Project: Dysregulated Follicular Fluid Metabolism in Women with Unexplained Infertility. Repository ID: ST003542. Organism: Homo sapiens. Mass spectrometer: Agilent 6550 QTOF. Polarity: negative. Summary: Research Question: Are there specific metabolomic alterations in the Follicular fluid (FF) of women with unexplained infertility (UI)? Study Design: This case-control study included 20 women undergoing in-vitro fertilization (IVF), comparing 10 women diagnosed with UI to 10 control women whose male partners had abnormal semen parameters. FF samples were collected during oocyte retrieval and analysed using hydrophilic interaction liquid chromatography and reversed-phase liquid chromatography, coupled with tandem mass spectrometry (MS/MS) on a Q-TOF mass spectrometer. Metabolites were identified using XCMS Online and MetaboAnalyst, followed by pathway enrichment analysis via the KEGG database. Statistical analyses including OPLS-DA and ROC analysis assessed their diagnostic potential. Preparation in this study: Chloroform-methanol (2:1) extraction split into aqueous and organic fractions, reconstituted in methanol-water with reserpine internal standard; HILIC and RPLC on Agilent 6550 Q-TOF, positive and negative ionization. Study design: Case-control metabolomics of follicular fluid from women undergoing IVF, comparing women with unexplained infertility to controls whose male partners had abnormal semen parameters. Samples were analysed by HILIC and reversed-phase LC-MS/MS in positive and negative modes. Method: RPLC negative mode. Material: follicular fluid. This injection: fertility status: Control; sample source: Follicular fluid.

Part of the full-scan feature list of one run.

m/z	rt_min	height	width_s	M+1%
531.2812	5.51	1.0e3	21	-
443.1042	5.51	7.2e2	24	-
515.0015	5.51	6.3e2	10	-
527.0244	5.51	5.9e2	12	-
270.7915	5.51	5.3e2	24	-
358.9882	5.52	1.5e3	24	-
232.9832	5.52	1.3e3	11	-
435.0008	5.52	1.2e3	13	-
236.9897	5.52	1.2e3	52	-
262.8495	5.52	1.1e3	85	-
515.2774	5.52	9.5e2	20	-
170.8269	5.52	7.5e2	10	-
475.0029	5.52	7.3e2	11	-
279.1225	5.52	6.9e2	16	-
496.9984	5.52	6.6e2	7	-
415.1882	5.52	5.7e2	22	-
344.1290	5.52	5.0e2	13	-
383.0706	5.54	2.9e3	4	-
354.9913	5.54	1.4e3	17	-
374.9908	5.54	1.2e3	17	-
276.9872	5.54	1.1e3	65	-
200.9923	5.54	6.6e2	23	-
435.9992	5.54	6.0e2	43	-
170.8679	5.54	5.5e2	22	-
533.0071	5.54	5.3e2	23	-
251.0876	5.54	4.5e2	13	-
347.1378	5.54	4.3e2	9	-
207.8309	5.56	1.9e3	244	-
322.9885	5.56	1.6e3	45	-
399.0576	5.56	1.3e3	15	-
368.9863	5.56	1.2e3	43	-
213.1440	5.56	9.7e2	17	-
264.7759	5.56	6.7e2	5	-
314.8722	5.56	4.8e2	13	-
127.0003	5.56	4.7e2	9	-
505.2277	5.57	1.7e3	21	-
432.9945	5.57	1.2e3	16	-
454.9931	5.57	1.1e3	13	-
272.9882	5.57	1.0e3	19	-
470.9966	5.57	9.6e2	15	-
176.9899	5.57	8.6e2	26	-
444.9950	5.57	8.0e2	13	-
207.0980	5.57	6.1e2	11	-
102.9530	5.57	6.0e2	22	-
191.0088	5.57	4.2e2	10	-
408.9860	5.59	1.6e3	23	-
387.1716	5.59	1.4e3	56	-
125.8693	5.59	1.1e3	45	-
533.1386	5.59	9.2e2	21	-
479.0031	5.59	9.0e2	12	-
281.0559	5.59	8.8e2	58	-
244.9967	5.59	8.2e2	12	-
210.8376	5.59	6.4e2	10	-
174.9193	5.59	5.7e2	12	-
136.8601	5.59	4.8e2	13	-
563.0001	5.59	4.5e2	11	-
569.0037	5.59	4.1e2	12	-
228.8481	5.59	3.9e2	12	-
230.9882	5.64	2.1e3	40	-
431.1564	5.64	1.7e3	16	-
351.0271	5.64	1.5e3	25	-
310.9885	5.64	1.4e3	13	-
344.9888	5.64	1.4e3	18	-
384.9953	5.64	1.2e3	17	-
212.9922	5.64	8.7e2	25	-
166.9909	5.64	8.3e2	18	-
164.9924	5.64	7.9e2	34	-
527.2055	5.64	7.6e2	28	-
419.0242	5.64	7.6e2	20	-
203.7907	5.64	7.4e2	16	-
159.8747	5.64	5.6e2	8	-
356.9843	5.69	1.7e3	14	-
302.9810	5.69	1.3e3	13	-
416.9850	5.69	1.2e3	20	-
406.9873	5.69	1.0e3	14	-
452.9949	5.69	1.0e3	21	-
468.9998	5.69	9.7e2	9	-
150.8570	5.69	9.5e2	42	-
194.9850	5.69	9.4e2	24	-
142.9908	5.69	8.6e2	9	-
202.9914	5.69	7.4e2	14	-
206.9813	5.69	5.7e2	11	-
620.3284	5.69	5.5e2	9	-
200.9575	5.69	5.0e2	13	-
244.9815	5.71	1.4e3	36	-
583.3504	5.71	1.3e3	21	45
424.1363	5.71	1.2e3	24	-
232.9783	5.71	1.1e3	27	-
506.2303	5.71	6.5e2	14	-
327.2118	5.71	6.4e2	25	-
530.9984	5.71	6.0e2	13	-
384.2423	5.72	1.6e3	14	-
382.9953	5.72	1.4e3	21	-
296.9892	5.72	1.4e3	29	-
392.9901	5.72	1.1e3	30	-
495.9334	5.72	9.1e2	17	-
504.9891	5.72	7.4e2	9	-
391.1822	5.72	7.1e2	14	-
208.9991	5.72	6.4e2	13	-
152.9929	5.72	6.3e2	22	-
